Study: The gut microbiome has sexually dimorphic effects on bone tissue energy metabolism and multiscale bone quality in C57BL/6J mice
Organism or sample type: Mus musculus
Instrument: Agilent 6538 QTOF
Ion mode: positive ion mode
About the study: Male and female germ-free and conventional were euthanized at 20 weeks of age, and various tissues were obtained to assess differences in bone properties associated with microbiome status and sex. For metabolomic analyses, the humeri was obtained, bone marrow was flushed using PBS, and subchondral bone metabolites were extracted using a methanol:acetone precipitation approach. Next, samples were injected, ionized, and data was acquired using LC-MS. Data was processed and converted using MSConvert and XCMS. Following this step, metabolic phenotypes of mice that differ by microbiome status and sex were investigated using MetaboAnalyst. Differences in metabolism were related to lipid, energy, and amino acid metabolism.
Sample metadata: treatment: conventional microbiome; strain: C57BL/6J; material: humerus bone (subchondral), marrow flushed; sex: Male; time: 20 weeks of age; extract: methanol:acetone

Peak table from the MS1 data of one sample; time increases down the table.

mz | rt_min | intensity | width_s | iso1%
120.968 | 7.67 | 5.4e3 | 8 | -
123.054 | 7.67 | 2.7e3 | 10 | -
125.068 | 7.67 | 2.5e3 | 57 | -
197.886 | 7.67 | 2.2e3 | 10 | -
130.048 | 7.67 | 2.0e3 | 22 | -
200.034 | 7.67 | 1.9e3 | 30 | -
160.947 | 7.67 | 1.5e3 | 14 | -
124.260 | 7.67 | 1.4e3 | 14 | -
153.064 | 7.70 | 8.5e3 | 26 | -
115.956 | 7.70 | 5.4e3 | 10 | -
220.854 | 7.70 | 2.2e3 | 18 | -
288.918 | 7.70 | 2.0e3 | 22 | -
172.856 | 7.70 | 1.9e3 | 14 | -
334.841 | 7.70 | 1.6e3 | 5 | -
143.995 | 7.72 | 4.9e3 | 109 | -
469.252 | 7.72 | 4.6e3 | 10 | -
692.378 | 7.72 | 3.3e3 | 7 | -
305.154 | 7.72 | 2.1e3 | 52 | -
227.111 | 7.74 | 3.8e3 | 54 | -
166.092 | 7.74 | 2.8e3 | 42 | -
125.960 | 7.74 | 1.9e3 | 16 | -
171.091 | 7.74 | 1.8e3 | 25 | -
124.160 | 7.77 | 2.4e3 | 74 | -
115.960 | 7.79 | 5.4e3 | 8 | -
150.097 | 7.79 | 2.4e3 | 25 | -
120.964 | 7.81 | 6.0e3 | 56 | -
124.163 | 7.81 | 2.4e3 | 16 | -
152.064 | 7.81 | 1.4e3 | 12 | -
111.940 | 7.86 | 5.7e3 | 10 | -
217.097 | 7.86 | 3.8e3 | 11 | -
116.947 | 7.86 | 3.2e3 | 29 | -
254.965 | 7.86 | 1.9e3 | 14 | -
122.080 | 7.86 | 1.8e3 | 10 | -
295.188 | 7.88 | 1.8e3 | 15 | -
107.947 | 7.90 | 7.3e3 | 212 | -
107.965 | 7.90 | 3.1e3 | 54 | -
162.123 | 7.90 | 3.1e3 | 105 | -
120.933 | 7.95 | 4.9e3 | 31 | -
153.064 | 7.97 | 5.8e3 | 22 | -
245.013 | 7.97 | 2.8e3 | 26 | -
230.092 | 7.97 | 2.6e3 | 41 | -
117.957 | 7.97 | 1.8e3 | 20 | -
130.998 | 7.97 | 1.8e3 | 23 | -
144.986 | 7.99 | 1.7e3 | 14 | -
102.923 | 8.02 | 2.2e3 | 25 | -
221.874 | 8.02 | 1.5e3 | 25 | -
124.307 | 8.02 | 1.3e3 | 8 | -
238.997 | 8.04 | 5.8e3 | 29 | -
115.960 | 8.04 | 5.3e3 | 19 | -
113.935 | 8.04 | 3.6e3 | 12 | -
205.905 | 8.04 | 3.3e3 | 116 | -
102.937 | 8.04 | 2.8e3 | 72 | -
163.966 | 8.04 | 1.4e3 | 22 | -
141.953 | 8.06 | 6.2e3 | 191 | -
212.140 | 8.06 | 4.1e3 | 79 | -
100.928 | 8.06 | 3.6e3 | 154 | -
223.030 | 8.06 | 2.7e3 | 25 | -
111.051 | 8.06 | 2.6e3 | 18 | -
214.115 | 8.08 | 2.6e3 | 7 | -
161.977 | 8.08 | 1.7e3 | 16 | -
257.242 | 8.08 | 1.6e3 | 15 | -
124.264 | 8.08 | 1.3e3 | 16 | -
132.099 | 8.11 | 2.3e3 | 102 | -
166.128 | 8.13 | 3.0e3 | 45 | -
226.152 | 8.13 | 2.1e3 | 40 | -
232.886 | 8.15 | 1.6e3 | 8 | -
238.992 | 8.17 | 4.6e3 | 12 | -
532.170 | 8.17 | 2.3e3 | 10 | -
197.891 | 8.17 | 2.1e3 | 40 | -
220.860 | 8.17 | 2.0e3 | 26 | -
112.987 | 8.17 | 1.5e3 | 12 | -
120.964 | 8.20 | 6.2e3 | 14 | -
113.939 | 8.20 | 3.8e3 | 18 | -
175.915 | 8.20 | 1.7e3 | 5 | -
124.183 | 8.22 | 1.7e3 | 41 | -
128.948 | 8.24 | 3.0e3 | 19 | -
198.121 | 8.24 | 1.9e3 | 20 | -
131.959 | 8.24 | 1.8e3 | 20 | -
513.271 | 8.27 | 3.2e3 | 7 | 109
139.100 | 8.27 | 2.9e3 | 48 | -
256.902 | 8.27 | 1.7e3 | 14 | -
153.060 | 8.29 | 3.7e3 | 14 | -
262.918 | 8.29 | 1.9e3 | 37 | -
574.124 | 8.29 | 1.5e3 | 15 | -
125.960 | 8.31 | 1.8e3 | 12 | -
174.874 | 8.31 | 1.5e3 | 12 | -
120.968 | 8.33 | 5.7e3 | 25 | -
110.974 | 8.36 | 1.9e3 | 25 | -
102.053 | 8.38 | 1.9e3 | 20 | -
413.261 | 8.38 | 1.4e3 | 14 | -
178.884 | 8.40 | 1.9e3 | 34 | -
220.875 | 8.40 | 1.3e3 | 15 | -
152.055 | 8.42 | 2.6e3 | 35 | -
528.286 | 8.42 | 2.5e3 | 5 | -
124.280 | 8.42 | 1.2e3 | 8 | -
127.028 | 8.45 | 2.0e3 | 38 | -
526.298 | 8.45 | 1.9e3 | 7 | -
118.082 | 8.45 | 1.8e3 | 18 | -
295.188 | 8.45 | 1.5e3 | 34 | -
123.962 | 8.47 | 7.0e3 | 200 | -
111.940 | 8.47 | 5.8e3 | 30 | -
108.957 | 8.47 | 5.7e3 | 170 | -
112.046 | 8.49 | 3.6e3 | 35 | -
128.956 | 8.49 | 2.5e3 | 15 | -
116.970 | 8.49 | 2.3e3 | 49 | -
158.946 | 8.49 | 1.8e3 | 18 | -
160.947 | 8.49 | 1.7e3 | 46 | -
124.152 | 8.54 | 5.2e3 | 146 | -
116.947 | 8.54 | 2.5e3 | 22 | -
125.960 | 8.54 | 1.8e3 | 12 | -
100.939 | 8.56 | 2.2e3 | 11 | -
124.268 | 8.56 | 1.2e3 | 22 | -
220.860 | 8.58 | 2.0e3 | 31 | -
241.877 | 8.58 | 1.8e3 | 8 | -
318.871 | 8.58 | 1.4e3 | 16 | -
542.627 | 8.61 | 3.5e3 | 7 | -
133.964 | 8.61 | 1.6e3 | 15 | -
130.998 | 8.63 | 1.7e3 | 25 | -
116.102 | 8.63 | 1.2e3 | 5 | -
256.902 | 8.65 | 1.5e3 | 12 | -
197.886 | 8.67 | 1.7e3 | 25 | -
124.222 | 8.67 | 1.2e3 | 16 | -
111.940 | 8.70 | 4.7e3 | 8 | -
217.097 | 8.70 | 3.4e3 | 15 | -
220.927 | 8.70 | 1.9e3 | 12 | -
168.106 | 8.70 | 1.5e3 | 18 | -
124.198 | 8.70 | 1.4e3 | 23 | -
124.218 | 8.70 | 1.2e3 | 8 | -
113.939 | 8.72 | 3.3e3 | 48 | -
198.121 | 8.72 | 1.9e3 | 34 | -
120.964 | 8.74 | 5.9e3 | 18 | -
153.060 | 8.74 | 2.7e3 | 8 | -
172.856 | 8.74 | 1.9e3 | 12 | -
130.155 | 8.76 | 1.8e3 | 10 | -
557.636 | 8.79 | 3.1e3 | 5 | -
111.965 | 8.79 | 1.9e3 | 37 | -
120.907 | 8.81 | 1.7e3 | 27 | -
172.861 | 8.83 | 2.4e3 | 11 | -
110.970 | 8.83 | 1.8e3 | 15 | -
116.947 | 8.83 | 1.7e3 | 14 | -
158.946 | 8.86 | 1.9e3 | 31 | -
112.939 | 8.86 | 1.9e3 | 10 | -
220.875 | 8.86 | 1.6e3 | 22 | -
112.976 | 8.86 | 1.4e3 | 12 | -
102.088 | 8.88 | 6.7e3 | 72 | -
111.940 | 8.88 | 5.2e3 | 71 | -
120.968 | 8.88 | 5.0e3 | 12 | -
115.960 | 8.88 | 4.5e3 | 19 | -
212.100 | 8.88 | 1.9e3 | 15 | -
193.923 | 8.90 | 2.3e3 | 12 | -
124.163 | 8.90 | 2.1e3 | 18 | -
124.287 | 8.90 | 1.2e3 | 8 | -
136.057 | 8.92 | 5.4e3 | 34 | -
139.100 | 8.92 | 2.4e3 | 16 | -
124.280 | 8.92 | 1.1e3 | 18 | -
201.883 | 8.95 | 3.8e3 | 82 | -
571.976 | 8.95 | 3.1e3 | 5 | 103
295.147 | 8.95 | 1.8e3 | 56 | -
116.069 | 8.95 | 1.5e3 | 11 | -
124.175 | 8.95 | 1.4e3 | 22 | -
125.068 | 8.95 | 1.4e3 | 15 | -
174.107 | 8.95 | 1.2e3 | 15 | -
158.959 | 8.97 | 1.9e3 | 45 | -
110.974 | 8.97 | 1.7e3 | 38 | -
161.977 | 8.97 | 1.6e3 | 23 | -
220.932 | 8.99 | 1.8e3 | 16 | -
230.092 | 9.01 | 1.9e3 | 60 | -
413.261 | 9.01 | 1.2e3 | 23 | -
221.874 | 9.01 | 1.1e3 | 8 | -
305.148 | 9.04 | 2.3e3 | 12 | -
152.901 | 9.04 | 2.1e3 | 127 | -
231.905 | 9.06 | 3.8e3 | 129 | -
100.939 | 9.06 | 2.1e3 | 22 | -
220.100 | 9.06 | 1.5e3 | 12 | -
126.961 | 9.08 | 4.9e3 | 63 | -
127.028 | 9.08 | 1.7e3 | 27 | -
124.202 | 9.08 | 1.3e3 | 14 | -
241.877 | 9.08 | 1.3e3 | 11 | -
586.649 | 9.11 | 2.7e3 | 5 | 102
130.998 | 9.11 | 1.8e3 | 37 | -
144.923 | 9.11 | 1.4e3 | 25 | -
110.941 | 9.13 | 5.3e3 | 132 | -
172.856 | 9.13 | 2.1e3 | 19 | -
200.852 | 9.13 | 1.3e3 | 14 | -
112.954 | 9.15 | 9.1e3 | 215 | -
305.154 | 9.15 | 2.5e3 | 67 | -
124.191 | 9.15 | 1.2e3 | 7 | -
217.097 | 9.17 | 3.8e3 | 19 | -
140.915 | 9.17 | 2.1e3 | 25 | -
226.152 | 9.17 | 1.8e3 | 41 | -
126.089 | 9.17 | 1.7e3 | 26 | -
217.103 | 9.20 | 3.5e3 | 31 | -
134.891 | 9.20 | 2.1e3 | 54 | -
124.218 | 9.20 | 1.1e3 | 10 | -
120.964 | 9.24 | 5.7e3 | 16 | -
537.188 | 9.24 | 4.9e3 | 5 | -
296.062 | 9.24 | 3.0e3 | 7 | -
359.045 | 9.24 | 2.7e3 | 8 | -
175.915 | 9.24 | 2.2e3 | 83 | -
124.998 | 9.26 | 5.4e3 | 10 | -
112.987 | 9.26 | 4.9e3 | 11 | -
135.919 | 9.26 | 4.7e3 | 8 | -
281.092 | 9.26 | 4.2e3 | 11 | -
166.056 | 9.26 | 4.1e3 | 11 | -
342.058 | 9.26 | 3.8e3 | 10 | -
128.960 | 9.26 | 3.3e3 | 44 | -
162.943 | 9.26 | 1.6e3 | 18 | -
149.935 | 9.26 | 1.6e3 | 22 | -
174.874 | 9.29 | 2.0e3 | 20 | -
125.960 | 9.29 | 1.7e3 | 18 | -
111.965 | 9.29 | 1.3e3 | 18 | -
122.141 | 9.29 | 1.1e3 | 14 | -
120.968 | 9.31 | 5.1e3 | 16 | -
204.889 | 9.33 | 2.5e3 | 33 | -
160.982 | 9.35 | 3.6e3 | 326 | -
102.053 | 9.35 | 1.5e3 | 18 | -
130.155 | 9.35 | 1.4e3 | 23 | -
124.222 | 9.35 | 1.0e3 | 12 | -
158.946 | 9.38 | 1.4e3 | 19 | -
124.175 | 9.38 | 1.4e3 | 11 | -
113.935 | 9.40 | 3.5e3 | 34 | -
116.970 | 9.42 | 1.5e3 | 18 | -
160.947 | 9.42 | 1.4e3 | 14 | -
220.854 | 9.45 | 1.4e3 | 16 | -
128.948 | 9.47 | 2.7e3 | 64 | -
262.918 | 9.47 | 1.6e3 | 142 | -
125.960 | 9.47 | 1.2e3 | 12 | -
217.103 | 9.49 | 4.7e3 | 8 | -
110.970 | 9.49 | 2.0e3 | 30 | -
318.871 | 9.49 | 1.1e3 | 7 | -
1259.929 | 9.49 | 8.4e2 | 11 | -
164.925 | 9.51 | 1.6e3 | 22 | -
104.954 | 9.51 | 1.3e3 | 14 | -
139.100 | 9.54 | 2.4e3 | 22 | -
256.902 | 9.54 | 1.8e3 | 10 | -
158.959 | 9.54 | 1.7e3 | 79 | -
124.202 | 9.54 | 1.0e3 | 15 | -
1221.978 | 9.54 | 1.0e3 | 25 | -
134.891 | 9.56 | 2.5e3 | 19 | -
241.877 | 9.56 | 1.7e3 | 12 | -
120.964 | 9.58 | 5.6e3 | 50 | -
198.121 | 9.58 | 1.6e3 | 19 | -
110.941 | 9.60 | 3.3e3 | 78 | -
126.089 | 9.60 | 1.8e3 | 26 | -
172.856 | 9.60 | 1.8e3 | 19 | -
110.974 | 9.63 | 1.7e3 | 12 | -
137.106 | 9.65 | 5.0e3 | 22 | -
213.886 | 9.65 | 2.1e3 | 71 | -
141.933 | 9.65 | 2.0e3 | 83 | -
206.050 | 9.65 | 1.3e3 | 8 | -
112.976 | 9.65 | 1.2e3 | 7 | -
102.123 | 9.67 | 3.2e3 | 19 | -
295.188 | 9.67 | 1.6e3 | 65 | -
124.237 | 9.67 | 1.1e3 | 15 | -
124.998 | 9.70 | 1.8e3 | 8 | -
172.861 | 9.70 | 1.6e3 | 18 | -
158.946 | 9.72 | 1.5e3 | 37 | -
139.117 | 9.72 | 1.4e3 | 25 | -
134.887 | 9.74 | 2.5e3 | 18 | -
161.101 | 9.74 | 1.6e3 | 41 | -
226.152 | 9.76 | 1.6e3 | 35 | -
120.968 | 9.79 | 4.3e3 | 34 | -
100.939 | 9.79 | 2.0e3 | 16 | -
159.965 | 9.79 | 1.3e3 | 15 | -
124.160 | 9.83 | 1.5e3 | 14 | -
124.222 | 9.83 | 8.9e2 | 12 | -
217.097 | 9.85 | 3.3e3 | 19 | -
256.902 | 9.85 | 1.4e3 | 18 | -
193.928 | 9.88 | 1.7e3 | 15 | -
285.276 | 9.88 | 1.4e3 | 50 | -
124.183 | 9.88 | 1.0e3 | 10 | -
113.939 | 9.90 | 2.6e3 | 12 | -
200.852 | 9.90 | 2.1e3 | 68 | -
1559.907 | 9.92 | 9.2e2 | 11 | -
220.932 | 9.95 | 1.4e3 | 18 | -
305.148 | 9.95 | 1.4e3 | 10 | -
131.959 | 9.95 | 1.0e3 | 22 | -
197.891 | 9.97 | 1.7e3 | 8 | -
124.191 | 9.97 | 9.6e2 | 11 | -
124.291 | 9.97 | 9.2e2 | 15 | -
141.953 | 10.01 | 3.6e3 | 49 | -
125.960 | 10.01 | 1.4e3 | 25 | -
111.943 | 10.04 | 3.9e3 | 22 | -
110.974 | 10.06 | 1.9e3 | 52 | -
130.998 | 10.06 | 1.1e3 | 20 | -
112.976 | 10.06 | 1.1e3 | 12 | -
134.891 | 10.08 | 2.1e3 | 83 | -
193.923 | 10.08 | 1.5e3 | 12 | -
159.965 | 10.08 | 1.3e3 | 18 | -
137.041 | 10.08 | 1.2e3 | 15 | -
193.991 | 10.08 | 1.1e3 | 8 | -
198.125 | 10.10 | 1.4e3 | 27 | -
220.875 | 10.13 | 1.5e3 | 26 | -
148.093 | 10.13 | 1.1e3 | 14 | -
118.907 | 10.17 | 2.8e3 | 19 | -
116.947 | 10.17 | 2.2e3 | 61 | -
124.175 | 10.17 | 1.2e3 | 22 | -
174.874 | 10.17 | 1.2e3 | 10 | -
126.089 | 10.19 | 1.3e3 | 26 | -
121.086 | 10.22 | 1.6e3 | 11 | -
130.155 | 10.22 | 1.3e3 | 29 | -
166.133 | 10.24 | 1.8e3 | 12 | -
161.981 | 10.24 | 1.5e3 | 12 | -
194.932 | 10.24 | 1.4e3 | 50 | -
139.117 | 10.24 | 1.4e3 | 34 | -
220.932 | 10.24 | 1.3e3 | 12 | -
1521.955 | 10.24 | 8.9e2 | 11 | -
214.136 | 10.26 | 3.0e3 | 174 | -
116.970 | 10.26 | 1.4e3 | 38 | -
283.014 | 10.26 | 1.3e3 | 15 | -
111.940 | 10.29 | 3.3e3 | 108 | -
193.928 | 10.29 | 1.6e3 | 12 | -
236.851 | 10.29 | 1.4e3 | 41 | -
124.163 | 10.29 | 1.3e3 | 34 | -
102.127 | 10.31 | 2.7e3 | 38 | -
127.032 | 10.31 | 1.2e3 | 23 | -
323.221 | 10.31 | 1.1e3 | 8 | -
217.103 | 10.33 | 3.3e3 | 45 | -
126.965 | 10.33 | 2.9e3 | 11 | -
166.128 | 10.33 | 1.8e3 | 14 | -
124.202 | 10.33 | 7.8e2 | 7 | -
124.237 | 10.35 | 1.1e3 | 12 | -
130.084 | 10.35 | 1.1e3 | 8 | -
126.961 | 10.40 | 3.2e3 | 35 | -
132.899 | 10.40 | 2.2e3 | 65 | -
172.861 | 10.40 | 1.6e3 | 45 | -
122.080 | 10.40 | 1.1e3 | 10 | -
111.943 | 10.42 | 3.4e3 | 19 | -
111.965 | 10.44 | 9.9e2 | 12 | -
170.087 | 10.47 | 1.1e3 | 12 | -
124.175 | 10.47 | 9.6e2 | 8 | -
179.904 | 10.49 | 1.1e3 | 11 | -
112.046 | 10.54 | 1.6e3 | 46 | -
110.956 | 10.54 | 1.5e3 | 18 | -
137.041 | 10.54 | 1.2e3 | 5 | -
197.891 | 10.54 | 1.1e3 | 11 | -
120.968 | 10.58 | 3.9e3 | 23 | -
140.915 | 10.60 | 1.7e3 | 48 | -
102.937 | 10.63 | 1.8e3 | 10 | -
220.932 | 10.63 | 1.4e3 | 23 | -
186.100 | 10.63 | 1.4e3 | 20 | -
220.880 | 10.63 | 1.3e3 | 14 | -
245.095 | 10.63 | 1.2e3 | 22 | -
148.110 | 10.65 | 2.0e3 | 78 | -
221.874 | 10.65 | 1.4e3 | 25 | -
130.155 | 10.65 | 1.4e3 | 16 | -
198.121 | 10.65 | 1.3e3 | 16 | -
256.902 | 10.67 | 1.7e3 | 25 | -
126.997 | 10.69 | 1.8e3 | 101 | -
121.086 | 10.69 | 1.7e3 | 23 | -
213.881 | 10.69 | 1.6e3 | 15 | -
353.263 | 10.69 | 1.6e3 | 14 | -
248.893 | 10.72 | 2.5e3 | 56 | -
213.886 | 10.74 | 2.0e3 | 35 | -
125.960 | 10.74 | 1.3e3 | 23 | -
166.128 | 10.76 | 2.1e3 | 53 | -
122.080 | 10.76 | 1.2e3 | 11 | -
283.014 | 10.76 | 1.2e3 | 11 | -
198.101 | 10.79 | 1.7e3 | 11 | -
127.032 | 10.79 | 1.5e3 | 7 | -
141.933 | 10.79 | 1.3e3 | 12 | -
124.175 | 10.79 | 1.0e3 | 11 | -
112.050 | 10.81 | 1.4e3 | 16 | -
124.160 | 10.81 | 1.4e3 | 121 | -
174.874 | 10.83 | 1.6e3 | 46 | -
243.936 | 10.83 | 1.4e3 | 50 | -
215.119 | 10.83 | 1.1e3 | 10 | -
246.857 | 10.85 | 9.2e2 | 14 | -
161.977 | 10.88 | 1.5e3 | 41 | -
158.959 | 10.88 | 1.4e3 | 42 | -
301.134 | 10.88 | 1.1e3 | 30 | -
137.041 | 10.88 | 1.0e3 | 16 | -
141.953 | 10.90 | 2.8e3 | 76 | -
116.928 | 10.90 | 1.1e3 | 10 | -
217.097 | 10.92 | 3.5e3 | 26 | -
112.109 | 10.92 | 1.3e3 | 11 | -
256.902 | 10.94 | 1.6e3 | 34 | -
112.976 | 10.94 | 8.6e2 | 14 | -
136.069 | 10.97 | 1.5e3 | 44 | -
116.947 | 10.97 | 1.1e3 | 19 | -
139.117 | 10.97 | 8.9e2 | 10 | -
137.106 | 11.01 | 3.9e3 | 29 | -
120.964 | 11.01 | 3.4e3 | 49 | -
102.127 | 11.03 | 2.2e3 | 40 | -
126.089 | 11.03 | 1.1e3 | 27 | -
140.915 | 11.06 | 1.6e3 | 18 | -
220.880 | 11.06 | 1.3e3 | 10 | -
236.851 | 11.06 | 1.1e3 | 18 | -
124.148 | 11.08 | 2.8e3 | 12 | -
186.100 | 11.08 | 2.7e3 | 15 | -
105.940 | 11.08 | 2.1e3 | 29 | -
122.080 | 11.08 | 1.5e3 | 14 | -
457.164 | 11.08 | 1.2e3 | 8 | -
1521.954 | 11.08 | 1.0e3 | 11 | -
170.069 | 11.10 | 8.2e3 | 10 | -
229.085 | 11.10 | 6.1e3 | 14 | -
126.023 | 11.10 | 4.7e3 | 14 | -
184.084 | 11.10 | 1.5e3 | 11 | -
141.933 | 11.10 | 1.2e3 | 12 | -
268.035 | 11.10 | 1.2e3 | 10 | -
